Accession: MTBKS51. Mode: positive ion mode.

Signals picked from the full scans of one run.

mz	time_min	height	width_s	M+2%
604.575	15.91	1.4e2	78	-
534.500	15.92	1.7e2	76	-
536.516	15.93	2.0e2	42	-
454.380	15.93	1.5e2	8	-
564.548	15.94	1.9e2	48	-
586.499	15.94	1.4e2	6	-
594.587	15.94	1.3e2	5	-
496.467	15.94	1.6e2	5	-
590.563	15.94	1.4e2	16	-
542.438	15.94	1.3e2	21	-
552.548	15.95	1.9e2	38	-
614.509	15.96	2.1e2	6	-
576.546	15.97	1.8e2	36	-
572.470	15.97	1.7e2	4	-
529.435	15.99	1.4e2	5	-
510.498	16.02	1.7e2	32	-
614.500	16.03	1.8e2	13	-
284.295	16.04	1.8e2	7	-
564.552	16.05	1.9e2	6	-
550.531	16.06	1.9e2	39	-
548.511	16.06	1.7e2	34	-
531.420	16.06	3.0e2	10	-
580.574	16.06	1.5e2	12	-
310.310	16.07	5.8e2	6	-
578.560	16.07	1.8e2	88	-
554.559	16.07	1.3e2	26	-
580.582	16.11	1.5e2	7	-
556.455	16.12	1.4e2	22	-
566.562	16.12	1.8e2	36	-
485.386	16.12	1.3e2	32	-
528.418	16.13	1.9e2	21	-
592.577	16.15	1.8e2	61	-
482.429	16.17	1.8e2	12	-
552.543	16.17	1.7e2	42	-
468.405	16.18	1.6e2	5	-
522.497	16.19	1.5e2	22	-
614.494	16.23	1.8e2	5	-
336.322	16.23	1.7e2	4	-
600.500	16.24	1.6e2	4	-
524.505	16.25	1.7e2	23	-
529.427	16.27	1.3e2	11	-
542.438	16.28	1.4e2	21	-
482.412	16.29	1.6e2	8	-
590.562	16.29	1.3e2	12	-
498.402	16.29	1.3e2	49	-
628.197	16.29	2.0e2	4	43
576.545	16.29	1.3e2	6	-
534.501	16.29	1.3e2	7	-
484.387	16.30	2.4e2	26	-
468.406	16.30	1.5e2	8	-
396.338	16.31	1.4e2	35	-
697.444	16.32	1.6e2	5	-
580.576	16.32	1.5e2	17	-
594.591	16.33	1.4e2	25	-
606.287	16.35	1.7e2	3	-
526.434	16.35	1.6e2	8	-
438.386	16.35	1.3e2	17	-
607.294	16.36	3.7e2	4	13
410.354	16.36	1.6e2	63	-
536.513	16.36	1.5e2	6	-
454.383	16.39	1.7e2	11	-
485.389	16.39	1.3e2	16	-
614.496	16.40	1.9e2	5	-
876.669	16.42	1.9e2	7	-
881.622	16.42	1.4e2	6	-
445.324	16.43	1.5e2	25	-
600.508	16.43	1.4e2	4	-
564.544	16.44	1.5e2	14	-
832.640	16.45	2.2e2	8	29
566.564	16.46	1.6e2	6	-
837.601	16.46	1.5e2	6	33
396.340	16.46	1.4e2	15	-
562.522	16.47	1.3e2	9	-
526.436	16.47	1.9e2	24	-
793.571	16.47	1.9e2	6	-
468.397	16.47	1.4e2	3	-
441.363	16.47	1.4e2	8	-
573.456	16.48	1.5e2	6	-
512.409	16.48	1.3e2	5	-
379.305	16.48	1.3e2	77	-
788.614	16.49	3.0e2	6	29
749.549	16.51	1.7e2	6	-
536.513	16.51	1.4e2	14	-
744.588	16.52	4.0e2	7	28
550.528	16.53	1.5e2	13	-
482.413	16.53	1.9e2	7	-
424.370	16.53	1.6e2	58	-
410.352	16.53	1.5e2	7	-
447.323	16.54	3.0e2	3	-
454.379	16.54	1.6e2	16	-
576.543	16.54	1.4e2	17	-
700.563	16.55	4.6e2	7	34
570.463	16.55	1.7e2	3	-
705.527	16.55	1.3e2	10	-
656.536	16.57	4.6e2	7	-
101.070	16.57	4.2e2	132	-
572.456	16.58	1.7e2	23	-
658.523	16.59	1.7e2	37	-
661.497	16.59	1.4e2	8	-
529.429	16.59	1.4e2	12	-
538.519	16.60	1.4e2	7	-
612.509	16.61	4.5e2	6	52
573.453	16.62	1.8e2	7	-
401.287	16.62	1.7e2	34	-
564.535	16.62	1.6e2	4	-
667.202	16.62	1.5e2	4	-
626.535	16.62	1.3e2	6	-
562.518	16.63	1.3e2	5	-
568.483	16.65	3.9e2	6	-
529.417	16.65	2.3e2	8	-
538.503	16.65	1.9e2	7	-
494.455	16.65	1.4e2	6	-
524.467	16.65	3.2e2	5	-
480.430	16.66	2.0e2	10	-
564.546	16.66	1.5e2	6	-
441.361	16.67	1.6e2	10	-
600.492	16.67	1.3e2	4	-
485.384	16.68	2.2e2	13	-
441.367	16.68	1.8e2	11	-
572.463	16.68	1.8e2	6	-
494.448	16.69	1.5e2	6	-
391.279	16.70	1.9e3	4	-
413.265	16.70	6.9e2	3	-
392.288	16.70	6.5e2	4	-
149.022	16.70	4.9e2	5	-
803.551	16.70	3.9e2	3	-
279.159	16.70	2.7e2	4	-
414.274	16.70	2.0e2	4	-
167.034	16.70	1.8e2	4	-
556.452	16.70	1.3e2	16	-
429.246	16.70	1.3e2	4	-
468.391	16.70	1.3e2	14	-
396.335	16.71	1.6e2	7	-
550.529	16.71	1.4e2	12	-
576.533	16.71	1.3e2	8	-
371.313	16.72	3.3e2	5	-
393.301	16.73	2.9e2	5	-
614.502	16.73	2.0e2	5	-
573.465	16.75	1.4e2	4	-
610.186	16.77	1.4e3	8	47
624.202	16.77	2.6e2	7	47
482.420	16.77	1.6e2	9	-
393.308	16.78	1.4e2	4	-
396.339	16.80	1.3e2	3	-
576.534	16.81	1.3e2	4	-
454.376	16.82	1.6e2	9	-
656.557	16.82	1.4e2	9	-
570.466	16.85	1.9e2	19	-
396.335	16.85	1.3e2	5	-
573.467	16.86	1.4e2	9	-
485.387	16.86	1.3e2	11	-
612.516	16.88	1.5e2	6	-
512.414	16.88	1.3e2	14	-
600.502	16.88	1.5e2	14	-
608.600	16.89	1.4e2	9	-
562.527	16.89	1.4e2	6	-
614.501	16.90	2.2e2	7	-
396.339	16.90	1.4e2	8	-
586.490	16.90	1.3e2	5	-
552.533	16.91	1.4e2	10	-
550.522	16.93	1.5e2	8	-
468.403	16.93	1.5e2	9	-
498.405	16.93	1.5e2	26	-
410.356	16.93	1.4e2	5	-
618.580	16.94	1.3e2	7	-
454.385	16.94	1.8e2	10	-
512.423	16.94	1.5e2	3	-
536.166	16.95	1.4e3	6	42
592.571	16.97	1.7e2	5	-
608.594	16.97	1.4e2	4	-
401.290	16.99	1.7e2	8	-
702.218	17.03	2.0e2	3	-
482.416	17.03	1.8e2	11	-
703.219	17.03	1.5e2	3	-
498.408	17.04	1.7e2	4	-
564.541	17.04	1.5e2	9	-
632.598	17.04	1.4e2	4	-
338.328	17.06	2.1e3	2	-
339.344	17.06	9.4e2	4	-
675.675	17.06	3.1e2	4	-
676.674	17.06	2.3e2	4	-
340.354	17.06	1.8e2	3	-
468.402	17.06	1.7e2	7	-
700.592	17.06	1.5e2	14	-
228.196	17.06	1.4e2	3	-
484.387	17.06	2.9e2	87	22
658.525	17.06	2.0e2	26	-
600.500	17.06	1.7e2	5	-
622.616	17.06	1.5e2	7	-
508.466	17.06	1.4e2	5	-
618.582	17.07	1.6e2	10	-
527.435	17.07	1.3e2	35	-
526.434	17.08	1.9e2	13	-
604.569	17.08	1.7e2	31	-
536.508	17.08	1.7e2	36	-
608.601	17.08	1.7e2	7	-
532.465	17.08	1.3e2	10	-
454.395	17.09	2.6e2	2	-
614.506	17.09	2.2e2	5	-
410.351	17.09	1.9e2	21	-
564.540	17.09	1.8e2	4	-
512.417	17.09	1.5e2	43	-
588.536	17.09	1.3e2	27	-
570.463	17.10	2.1e2	4	-
542.436	17.10	1.6e2	15	-
396.336	17.10	1.6e2	11	-
628.539	17.10	1.5e2	11	-
571.475	17.10	1.4e2	21	-
606.586	17.11	1.9e2	34	-
498.400	17.11	1.7e2	12	-
536.510	17.11	1.5e2	23	-
602.546	17.11	1.4e2	4	-
612.529	17.11	1.3e2	9	-
496.448	17.12	1.6e2	7	-
579.534	17.12	1.4e2	4	-
549.504	17.12	1.3e2	13	-
572.463	17.12	2.4e2	3	-
634.620	17.12	1.5e2	9	-
636.632	17.12	1.3e2	4	-
537.504	17.12	1.3e2	9	-
528.417	17.13	2.6e2	96	-
507.454	17.13	1.3e2	32	-
440.362	17.14	2.7e2	78	-
563.492	17.14	2.0e2	7	-
580.572	17.14	1.9e2	58	-
529.426	17.14	1.7e2	28	-
566.559	17.14	1.6e2	39	-
510.486	17.14	1.3e2	16	-
557.460	17.15	1.5e2	17	-
574.523	17.15	1.5e2	26	-
632.609	17.15	1.3e2	4	-
538.526	17.16	1.7e2	5	-
586.482	17.16	1.7e2	4	-
656.566	17.16	1.5e2	42	-
603.529	17.16	1.4e2	7	-
543.449	17.16	1.4e2	29	-
487.378	17.16	1.4e2	5	-
582.588	17.16	1.3e2	23	-
517.429	17.17	1.3e2	5	-
686.599	17.17	1.3e2	3	-
508.473	17.17	1.3e2	5	-
468.397	17.18	1.7e2	8	-
571.470	17.18	1.6e2	15	-
634.608	17.18	1.6e2	3	-
424.367	17.18	1.3e2	37	-
576.544	17.18	1.6e2	4	-
565.531	17.18	1.3e2	3	-
559.479	17.18	1.3e2	15	-
570.472	17.19	2.1e2	25	-
526.432	17.19	1.8e2	8	-
445.323	17.19	1.7e2	27	-
562.523	17.19	1.6e2	40	-
534.492	17.19	1.4e2	29	-
535.485	17.19	1.4e2	34	-
522.489	17.21	1.6e2	50	-
538.519	17.22	1.8e2	7	-
556.458	17.22	1.6e2	3	-
614.496	17.23	2.1e2	13	-
592.570	17.23	1.9e2	24	-
531.432	17.23	1.5e2	4	-
524.490	17.24	1.8e2	4	-
586.491	17.24	1.6e2	24	-
602.549	17.24	1.3e2	6	-
273.168	17.24	1.3e2	11	-
634.618	17.24	1.6e2	9	-
496.448	17.24	1.5e2	6	-
552.532	17.25	1.8e2	9	-
454.377	17.26	2.0e2	5	-
618.588	17.26	1.5e2	14	-
700.589	17.27	1.6e2	10	-
520.476	17.27	1.4e2	13	-
419.323	17.28	1.7e2	21	-
489.380	17.28	1.6e2	4	-
576.548	17.28	1.4e2	5	-
556.451	17.28	1.3e2	3	-
620.600	17.30	1.7e2	22	-
617.529	17.30	1.5e2	5	-
485.390	17.30	1.3e2	4	-
557.458	17.30	1.3e2	12	-
584.497	17.31	1.4e2	7	-
708.517	17.32	2.7e2	6	-
508.472	17.32	1.4e2	11	-
750.531	17.33	2.6e2	6	32
552.543	17.33	1.4e2	3	-
764.541	17.34	5.7e2	7	-
763.522	17.34	4.7e2	6	-
663.462	17.34	3.2e2	6	-
694.503	17.34	2.7e2	7	-
570.469	17.34	1.9e2	11	-
396.335	17.34	1.5e2	32	-
670.585	17.34	1.3e2	6	-
524.502	17.35	1.7e2	6	-
594.586	17.36	1.9e2	53	-
622.614	17.36	1.6e2	9	-
551.512	17.36	1.4e2	3	-
658.523	17.36	1.8e2	30	-
454.383	17.37	1.9e2	14	-
556.451	17.37	1.4e2	4	-
521.473	17.37	1.3e2	34	-
699.601	17.38	1.7e2	15	-
606.594	17.38	1.6e2	7	-
581.539	17.38	1.3e2	5	-
602.543	17.39	1.4e2	9	-
634.620	17.39	1.3e2	5	-
563.512	17.40	1.4e2	11	-
596.600	17.40	1.3e2	6	-
552.537	17.41	1.7e2	2	-
604.562	17.41	1.7e2	5	-
758.228	17.42	2.1e2	15	-
618.579	17.42	1.8e2	16	-
482.419	17.42	1.7e2	10	-
578.553	17.42	1.7e2	5	-
566.548	17.42	1.6e2	9	-
860.677	17.42	1.4e2	6	-
646.603	17.43	1.4e2	3	-
506.455	17.43	1.3e2	28	-
538.524	17.44	1.6e2	10	-
816.644	17.45	1.9e2	5	-
636.634	17.45	1.4e2	8	-
592.579	17.46	1.6e2	4	-
648.626	17.46	1.5e2	6	-
522.495	17.46	1.4e2	10	-
590.554	17.47	1.8e2	19	-
702.553	17.47	1.7e2	52	-
410.354	17.47	1.6e2	6	-
777.568	17.47	1.4e2	4	-
772.616	17.47	2.6e2	5	23
566.557	17.47	1.9e2	3	-
600.511	17.47	1.7e2	12	-
759.229	17.47	1.7e2	14	-
615.515	17.47	1.5e2	4	-
602.551	17.47	1.4e2	3	-
510.495	17.47	1.3e2	3	-
529.431	17.48	1.6e2	15	-
728.596	17.49	2.8e2	6	-
672.591	17.49	1.5e2	5	-
614.511	17.50	2.2e2	5	-
542.438	17.50	1.5e2	22	-
628.546	17.50	1.4e2	11	-
517.432	17.50	1.3e2	9	-
698.224	17.51	2.7e2	9	55
608.602	17.51	1.6e2	10	-
684.207	17.52	7.1e2	8	54
684.571	17.52	3.0e2	5	-
640.545	17.53	3.1e2	4	-
538.523	17.53	1.6e2	9	-
622.617	17.53	1.5e2	9	-
642.561	17.53	1.5e2	8	-
577.536	17.53	1.3e2	8	-
615.516	17.54	1.6e2	16	-
597.509	17.54	1.3e2	5	-
573.470	17.56	1.6e2	6	-
632.592	17.56	1.3e2	9	-
512.414	17.56	1.3e2	8	-
614.505	17.57	2.0e2	9	-
572.459	17.57	1.9e2	6	-
522.486	17.57	1.7e2	6	-
634.612	17.57	1.6e2	17	-
620.609	17.57	1.4e2	4	-
552.512	17.58	2.7e2	3	-
553.506	17.58	1.6e2	7	-
529.425	17.58	1.6e2	5	-
556.452	17.58	1.3e2	8	-
593.564	17.58	1.3e2	10	-
566.536	17.59	2.2e2	3	-
606.589	17.59	1.7e2	14	-
508.470	17.59	1.6e2	18	-
565.518	17.59	1.4e2	6	-
102.128	17.59	1.9e2	97	-
604.570	17.59	1.6e2	13	-
602.552	17.59	1.3e2	7	-
103.957	17.60	2.2e2	10	-
469.394	17.60	1.7e2	3	-
557.453	17.60	1.7e2	7	-
513.418	17.60	1.6e2	49	-
273.168	17.60	1.3e2	12	-
445.321	17.61	2.0e2	13	-
648.620	17.61	1.4e2	6	-
574.512	17.61	1.3e2	9	-
401.288	17.62	2.4e2	52	-
357.259	17.62	1.9e2	5	-
357.263	17.63	1.9e2	60	-
522.482	17.65	1.6e2	3	-
560.504	17.65	1.3e2	33	-
543.454	17.65	1.3e2	12	-
776.235	17.66	1.8e2	4	57
790.251	17.66	1.6e2	4	59
628.541	17.66	1.5e2	3	-
550.528	17.67	1.6e2	9	-
700.588	17.67	1.4e2	6	-
366.320	17.68	1.6e2	43	-
620.607	17.68	1.5e2	7	-
588.536	17.68	1.5e2	10	-
636.624	17.68	1.4e2	8	-
602.547	17.68	1.4e2	3	-
521.468	17.68	1.3e2	10	-
605.553	17.68	1.3e2	7	-
552.536	17.70	1.9e2	9	-
570.469	17.70	1.8e2	19	-
573.479	17.70	1.8e2	5	-
